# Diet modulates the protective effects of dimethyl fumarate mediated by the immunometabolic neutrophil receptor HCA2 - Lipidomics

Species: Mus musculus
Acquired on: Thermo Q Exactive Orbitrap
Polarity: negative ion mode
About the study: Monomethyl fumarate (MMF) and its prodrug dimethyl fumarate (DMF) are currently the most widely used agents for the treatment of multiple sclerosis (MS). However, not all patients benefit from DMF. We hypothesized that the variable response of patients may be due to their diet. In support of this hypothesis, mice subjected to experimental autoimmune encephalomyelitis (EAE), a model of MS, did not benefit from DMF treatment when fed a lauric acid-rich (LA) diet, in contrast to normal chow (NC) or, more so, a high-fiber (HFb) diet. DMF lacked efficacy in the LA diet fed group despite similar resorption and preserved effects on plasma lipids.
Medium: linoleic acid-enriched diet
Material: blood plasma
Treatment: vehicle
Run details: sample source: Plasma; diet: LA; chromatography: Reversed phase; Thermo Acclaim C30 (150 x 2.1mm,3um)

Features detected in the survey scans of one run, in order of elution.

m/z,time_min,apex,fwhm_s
1606.105,7.70,6.0e5,30
1674.095,7.70,3.9e5,30
1656.123,7.70,3.9e5,22
894.587,7.70,3.3e5,16
875.493,7.70,2.4e5,16
1810.067,7.70,2.2e5,29
840.531,7.70,1.9e5,16
946.476,7.70,1.6e5,16
1064.481,7.70,1.4e5,13
943.479,7.70,1.1e5,13
1054.523,7.77,7.3e5,16
686.477,7.77,4.6e5,16
862.562,7.77,4.1e5,23
1122.510,7.77,3.5e5,16
864.576,7.77,3.1e5,16
1630.107,7.77,1.9e5,20
1190.499,7.77,1.7e5,13
1698.093,7.77,1.5e5,13
976.507,7.77,1.2e5,23
1879.056,7.77,1.1e5,20
932.565,7.77,8.6e4,13
808.550,7.82,4.9e5,14
583.494,7.82,3.4e5,16
795.559,7.82,2.9e5,14
831.547,7.82,2.6e5,12
769.546,7.82,2.2e5,23
1868.044,7.82,1.7e5,12
1061.481,7.87,8.7e5,12
1613.063,7.87,8.2e5,12
703.539,7.87,7.3e5,12
1663.079,7.87,6.1e5,12
1681.049,7.87,5.0e5,12
1637.063,7.87,4.5e5,19
1740.028,7.87,4.5e5,13
1129.469,7.87,3.9e5,12
1749.037,7.87,3.7e5,19
1731.067,7.87,3.4e5,12
1808.016,7.87,2.8e5,13
1706.055,7.87,2.7e5,12
1799.051,7.87,2.5e5,26
771.518,7.87,2.4e5,19
2519.576,7.87,2.3e5,12
1774.042,7.87,1.7e5,22
939.521,7.87,1.6e5,19
2498.600,7.87,1.3e5,19
762.531,7.93,7.7e5,13
1707.065,7.93,7.7e5,13
1775.051,7.93,5.4e5,13
1742.072,7.93,3.9e5,29
1843.035,7.93,3.0e5,13
2420.626,7.93,2.7e5,13
2488.612,7.93,2.3e5,19
1764.037,7.93,2.2e5,10
2556.602,7.93,1.9e5,13
2545.587,7.93,1.6e5,13
1766.042,7.93,1.5e5,20
2624.580,7.93,1.5e5,20
2656.547,7.93,1.5e5,12
1912.034,7.93,1.4e5,17
2599.584,7.93,1.2e5,23
2649.568,7.93,1.1e5,23
782.535,7.93,1.1e5,19
869.575,7.93,9.9e4,48
2581.588,7.93,9.6e4,13
2698.546,7.93,8.6e4,23
1980.019,7.93,8.3e4,26
1676.109,7.97,1.0e6,17
693.472,7.97,8.1e5,13
870.586,7.97,6.8e5,17
1744.092,7.97,6.5e5,17
840.578,7.97,6.1e5,17
1733.081,7.97,5.9e5,17
816.531,7.97,4.2e5,17
1650.093,7.97,4.1e5,20
1109.694,7.97,4.0e5,13
1584.110,7.97,3.7e5,13
1063.690,7.97,3.4e5,13
1812.082,7.97,3.0e5,20
712.493,7.97,3.0e5,17
1768.092,7.97,2.9e5,23
1634.127,7.97,2.5e5,13
752.522,7.97,2.4e5,13
843.553,7.97,1.8e5,23
717.522,7.97,1.7e5,13
1869.051,7.97,1.7e5,23
2525.621,7.97,1.6e5,13
2584.616,7.97,1.5e5,13
2432.644,7.97,1.4e5,23
1792.060,7.97,1.1e5,13
1691.109,7.97,1.1e5,13
2396.622,7.97,1.0e5,13
942.496,7.97,1.0e5,13
2692.565,7.97,9.5e4,19
2617.595,7.97,8.8e4,35
2719.573,7.97,8.8e4,23
1108.467,7.97,8.2e4,23
2658.562,7.97,8.0e4,20
2586.586,7.97,7.4e4,36
1030.523,8.04,8.0e5,26
1019.510,8.04,7.1e5,17
